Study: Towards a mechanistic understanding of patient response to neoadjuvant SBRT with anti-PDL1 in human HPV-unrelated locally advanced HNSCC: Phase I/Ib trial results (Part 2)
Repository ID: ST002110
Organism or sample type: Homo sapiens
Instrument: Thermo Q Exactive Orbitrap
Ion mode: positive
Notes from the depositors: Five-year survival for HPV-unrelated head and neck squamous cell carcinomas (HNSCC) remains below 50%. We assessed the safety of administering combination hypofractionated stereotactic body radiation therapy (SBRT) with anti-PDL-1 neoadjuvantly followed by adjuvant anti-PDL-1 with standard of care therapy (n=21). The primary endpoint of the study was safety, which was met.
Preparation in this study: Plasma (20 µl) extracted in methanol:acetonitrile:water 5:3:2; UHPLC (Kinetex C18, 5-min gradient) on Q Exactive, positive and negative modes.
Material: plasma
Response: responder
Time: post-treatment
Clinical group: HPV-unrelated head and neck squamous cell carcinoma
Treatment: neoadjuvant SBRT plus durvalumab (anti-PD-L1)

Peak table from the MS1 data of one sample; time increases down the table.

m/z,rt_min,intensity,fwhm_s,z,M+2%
148.039,0.73,1.3e5,3,-,-
189.066,0.73,1.2e5,3,-,-
272.951,0.73,8.7e4,2,-,-
401.994,0.73,8.1e4,3,-,-
782.803,0.73,7.8e4,3,-,-
300.946,0.73,7.4e4,2,-,-
85.078,0.73,6.0e4,10,-,-
187.050,0.73,5.9e4,4,-,-
118.050,0.73,5.3e4,2,-,-
426.843,0.73,4.8e4,2,-,-
403.850,0.73,4.1e4,3,-,-
172.152,0.73,3.9e4,2,-,-
388.405,0.73,3.7e4,3,-,-
749.697,0.73,3.6e4,2,-,-
131.010,0.73,3.5e4,2,-,-
148.063,0.73,3.4e4,2,-,-
155.106,0.73,3.0e4,3,-,-
655.801,0.74,2.7e5,3,1,-
243.099,0.74,6.2e4,3,-,-
486.862,0.74,3.6e4,2,-,-
219.040,0.75,1.4e5,3,-,-
377.377,0.75,1.1e5,5,2,-
633.751,0.75,7.2e4,3,-,-
317.948,0.75,6.6e4,3,-,-
75.080,0.75,6.6e4,6,-,-
313.426,0.75,4.7e4,2,-,-
135.101,0.75,5.7e4,8,-,-
750.694,0.75,4.7e4,4,-,-
202.094,0.76,2.7e4,3,-,-
112.519,0.76,5.9e4,5,-,-
124.087,0.76,5.2e4,6,-,-
304.024,0.77,7.7e4,3,-,-
176.953,0.77,5.9e4,8,-,-
747.698,0.77,5.7e4,3,-,-
128.107,0.77,3.6e4,3,-,-
688.833,0.77,2.9e4,3,-,-
75.063,0.77,1.9e5,8,-,-
111.007,0.77,1.7e5,2,-,-
169.006,0.77,1.6e5,5,-,-
97.076,0.77,1.5e5,11,-,-
281.922,0.77,1.2e5,6,-,-
322.948,0.77,1.1e5,6,-,-
108.023,0.77,1.0e5,6,-,-
313.034,0.77,9.9e4,5,-,-
213.982,0.77,9.7e4,3,-,-
334.974,0.77,9.2e4,2,-,-
276.986,0.77,8.4e4,5,-,-
356.956,0.77,8.1e4,2,-,-
295.024,0.77,6.5e4,7,-,-
665.016,0.77,4.2e4,3,-,-
324.945,0.77,3.8e4,3,-,-
218.984,0.77,3.5e4,2,-,-
451.006,0.78,4.0e5,3,1,-
175.954,0.78,3.9e5,6,-,-
252.972,0.78,3.5e5,3,-,-
216.981,0.78,3.5e5,5,-,-
172.956,0.78,2.6e5,4,-,-
122.547,0.78,2.0e5,1,-,-
262.997,0.78,1.9e5,18,-,-
423.007,0.78,1.9e5,9,-,-
643.034,0.78,1.8e5,3,1,-
272.007,0.78,1.7e5,5,-,-
177.951,0.78,1.2e5,6,-,-
218.978,0.78,1.2e5,4,-,-
333.001,0.78,1.1e5,7,-,-
548.983,0.78,8.5e4,3,-,-
132.987,0.78,7.8e4,3,-,-
124.956,0.78,6.7e4,6,-,-
232.988,0.78,6.0e4,3,-,-
102.535,0.78,6.0e4,4,-,-
307.910,0.78,5.8e4,4,-,-
87.055,0.78,5.8e4,55,-,-
174.953,0.78,5.7e4,7,-,-
187.126,0.78,5.6e4,47,-,-
217.979,0.78,5.5e4,4,-,-
109.521,0.78,5.4e4,8,-,-
75.044,0.78,4.5e4,3,-,-
85.763,0.78,3.8e4,2,-,-
94.546,0.78,3.7e4,5,-,-
182.022,0.78,3.7e4,2,-,-
109.022,0.78,3.6e4,5,-,-
381.985,0.78,2.8e4,3,-,-
150.058,0.78,2.2e5,2,-,-
462.962,0.78,1.9e5,4,-,-
687.828,0.78,1.9e5,6,-,-
165.055,0.78,1.6e5,2,-,-
174.957,0.78,1.4e5,5,-,-
166.026,0.78,1.3e5,5,-,-
431.000,0.78,9.3e4,4,-,-
210.009,0.78,8.6e4,6,-,-
527.003,0.78,8.4e4,3,-,-
763.827,0.78,7.9e4,2,-,-
637.016,0.78,6.8e4,3,-,-
455.959,0.78,6.2e4,5,-,-
623.027,0.78,5.5e4,3,-,-
561.937,0.78,5.3e4,4,-,-
520.984,0.78,5.2e4,6,-,-
701.844,0.78,5.2e4,4,-,-
835.059,0.78,5.1e4,2,-,-
145.990,0.78,4.5e4,6,-,-
